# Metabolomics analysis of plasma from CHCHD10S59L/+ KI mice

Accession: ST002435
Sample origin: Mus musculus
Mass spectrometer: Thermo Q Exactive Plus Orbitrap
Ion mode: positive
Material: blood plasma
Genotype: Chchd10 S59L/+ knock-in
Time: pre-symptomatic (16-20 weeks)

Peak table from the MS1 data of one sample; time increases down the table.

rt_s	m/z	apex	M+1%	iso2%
234	342.140	7.7e5	13	-
234	378.158	3.7e5	-	-
234	447.197	3.0e5	-	-
234	364.123	2.9e5	-	-
235	83.061	1.3e6	-	-
236	365.107	6.0e5	-	-
236	162.128	4.4e5	-	-
236	217.119	6.4e5	13	-
236	170.118	5.3e5	22	-
236	86.061	5.2e5	-	-
236	61.041	1.1e6	-	-
236	96.045	4.1e5	-	-
236	83.061	2.0e6	4	-
236	132.102	2.0e6	-	-
236	463.246	4.9e5	-	-
237	235.091	4.6e5	-	-
237	448.256	5.2e5	-	-
237	201.087	2.9e5	-	-
237	462.243	1.7e6	-	-
238	217.080	6.5e5	17	-
238	112.076	5.8e5	-	-
238	70.066	5.2e5	-	-
238	360.147	4.8e5	-	-
238	393.241	3.0e5	-	-
239	114.092	6.2e5	-	-
239	147.085	3.7e5	-	-
239	114.092	5.9e5	-	-
239	154.123	3.8e5	-	-
239	155.107	3.6e5	-	-
240	353.208	5.7e5	22	-
240	335.143	8.4e5	17	-
240	86.061	5.0e5	-	-
241	448.264	1.4e6	33	5
241	476.308	5.1e5	-	-
241	432.269	3.1e5	29	-
241	306.128	4.4e5	25	-
242	214.155	6.3e5	-	-
242	86.061	5.3e5	-	-
243	403.170	4.4e5	26	-
243	74.061	6.9e5	-	-
244	184.064	7.8e5	8	-
245	477.254	5.4e5	-	-
245	72.082	4.3e5	-	-
246	362.281	2.9e5	-	-
247	74.061	6.5e5	-	-
247	404.238	1.3e6	26	-
247	239.176	1.2e6	-	-
247	401.236	5.5e5	28	-
247	223.628	3.8e5	-	-
247	175.072	2.8e5	-	-
248	449.246	1.1e6	-	-
248	160.061	2.7e5	-	-
249	74.061	6.6e5	-	-
249	403.233	3.0e5	-	-
250	102.092	4.4e5	-	-
250	132.066	3.1e5	-	-
251	74.061	6.6e5	-	-
251	298.181	3.0e5	20	-
252	74.061	6.7e5	-	-
252	342.140	4.3e5	-	-
252	259.174	4.0e5	-	-
253	219.098	4.6e5	11	-
253	86.061	1.1e6	-	-
255	72.082	4.3e5	-	-
255	172.061	6.6e5	-	-
255	418.158	4.9e5	-	-
255	74.061	7.3e5	-	-
255	84.045	3.1e5	-	-
256	130.050	1.0e6	7	-
256	463.227	4.5e5	28	-
256	114.092	5.9e5	-	-
256	211.069	5.6e5	9	-
257	263.212	4.5e5	-	-
257	431.249	4.1e5	38	-
258	257.223	2.7e5	-	-
259	197.054	3.5e5	-	-
259	248.223	7.5e5	18	-
259	418.253	9.2e5	26	4
261	377.154	5.4e5	-	-
262	375.221	4.2e5	-	-
262	175.072	3.3e5	-	-
262	180.102	2.9e5	-	-
262	421.180	4.9e5	-	-
262	338.169	4.1e5	-	-
262	317.191	3.1e5	17	-
263	300.290	1.3e6	-	-
263	335.143	4.3e5	19	-
263	361.245	2.9e5	-	-
263	316.187	2.2e6	-	-
263	323.234	3.7e5	-	-
263	229.228	1.3e6	15	-
264	301.294	3.2e5	-	-
265	362.227	6.1e5	-	-
265	222.114	3.1e5	-	-
266	221.111	2.0e6	-	-
266	321.218	1.6e6	20	2
266	434.260	6.9e5	26	-
267	434.226	2.8e5	-	-
267	328.242	7.7e5	-	-
267	433.236	2.1e6	-	-
